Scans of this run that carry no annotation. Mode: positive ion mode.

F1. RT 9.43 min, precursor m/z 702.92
peaks = [(701.40, 37.9), (699.66, 34.8), (699.53, 34.1), (670.95, 34.1), (664.60, 35.6), (619.53, 41.7), (564.90, 37.1), (490.85, 36.4), (430.91, 65.9), (264.91, 34.8), (226.95, 100.0), (158.96, 40.2), (141.97, 37.9), (137.61, 41.7)]

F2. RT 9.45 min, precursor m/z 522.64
peaks = [(522.59, 100.0), (522.48, 6.5), (522.40, 6.4), (522.34, 5.7), (520.58, 6.8), (519.81, 6.4), (519.34, 5.9), (491.70, 6.2), (270.54, 5.1), (265.28, 5.3), (264.27, 11.4), (243.18, 5.3), (235.10, 5.7), (124.09, 5.1)]

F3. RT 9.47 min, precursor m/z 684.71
peaks = [(684.65, 100.0), (684.48, 7.5), (667.65, 20.5), (666.64, 29.3), (648.62, 12.6), (430.26, 7.5), (301.30, 10.1), (300.29, 17.7), (283.28, 9.8), (282.28, 51.0), (270.28, 8.0), (265.25, 7.5), (264.27, 24.6), (213.12, 8.4)]

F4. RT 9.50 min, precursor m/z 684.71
peaks = [(684.65, 100.0), (684.44, 8.3), (682.54, 6.1), (668.64, 6.6), (667.64, 19.7), (666.64, 30.6), (648.63, 6.7), (620.41, 8.5), (607.39, 6.4), (300.29, 15.6), (283.28, 9.0), (282.28, 35.9), (264.27, 15.7), (252.27, 9.3)]

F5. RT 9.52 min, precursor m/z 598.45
peaks = [(598.39, 100.0), (596.36, 9.2), (595.92, 9.0), (595.28, 9.0), (586.64, 7.8), (467.10, 7.8), (462.88, 9.0), (430.91, 8.0), (362.93, 7.7), (265.05, 8.0), (226.95, 11.8), (214.15, 8.7), (177.12, 8.5), (158.96, 11.5)]

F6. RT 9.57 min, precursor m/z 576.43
peaks = [(576.83, 7.7), (576.55, 7.3), (576.38, 100.0), (574.40, 13.4), (573.39, 8.3), (570.77, 7.2), (560.86, 8.0), (507.13, 8.3), (288.92, 9.5), (232.13, 7.9), (226.95, 10.9), (220.96, 7.0), (174.03, 7.2), (144.08, 7.6)]

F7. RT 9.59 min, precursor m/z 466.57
peaks = [(466.82, 9.3), (466.66, 6.9), (466.53, 100.0), (466.32, 17.4), (464.41, 6.1), (460.40, 6.8), (445.89, 7.0), (434.19, 5.5), (421.18, 5.6), (292.92, 5.8), (242.28, 7.0), (226.95, 6.3), (214.26, 7.4), (155.10, 5.9)]

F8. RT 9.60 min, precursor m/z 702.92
peaks = [(702.76, 24.3), (488.30, 26.7), (475.30, 22.3), (466.53, 38.1), (444.86, 25.7), (430.91, 56.0), (362.93, 33.7), (351.00, 23.3), (273.16, 28.7), (249.04, 23.8), (227.95, 22.3), (226.95, 100.0), (158.97, 24.8), (91.56, 25.2)]

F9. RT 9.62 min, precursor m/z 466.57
peaks = [(466.60, 5.9), (466.53, 100.0), (463.89, 5.8), (462.25, 7.0), (427.26, 5.9), (407.23, 5.8), (379.15, 6.5), (360.34, 6.5), (340.06, 6.5), (271.32, 5.8), (242.28, 7.7), (226.95, 5.9), (152.59, 5.8), (135.06, 5.8)]

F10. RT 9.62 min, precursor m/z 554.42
peaks = [(554.37, 100.0), (552.90, 18.6), (552.63, 13.6), (551.90, 8.0), (551.63, 18.8), (550.91, 9.5), (543.87, 11.4), (541.52, 9.5), (486.87, 7.9), (441.13, 7.9), (358.27, 8.5), (226.95, 12.9), (221.14, 8.9), (90.98, 10.6)]

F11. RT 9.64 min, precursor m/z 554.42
peaks = [(554.37, 100.0), (554.21, 6.9), (552.71, 7.8), (552.63, 9.7), (551.89, 11.9), (551.62, 34.3), (551.02, 6.6), (543.39, 9.0), (538.52, 6.7), (417.25, 9.7), (408.24, 10.9), (264.26, 6.9), (215.65, 12.6), (115.11, 7.4)]

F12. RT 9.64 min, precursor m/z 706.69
peaks = [(706.63, 100.0), (704.32, 5.8), (704.23, 6.3), (695.48, 5.4), (548.85, 5.7), (529.83, 5.6), (480.57, 5.4), (430.92, 11.3), (402.79, 8.3), (379.26, 5.7), (242.67, 5.4), (231.11, 6.3), (226.95, 9.0), (158.97, 7.3)]

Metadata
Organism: Cyanobacteria
MS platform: maXis
Preparation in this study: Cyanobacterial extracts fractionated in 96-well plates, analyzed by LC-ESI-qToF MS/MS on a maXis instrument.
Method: LC-ESI-qToF MS/MS, maXis
Title: Cyanobacteria
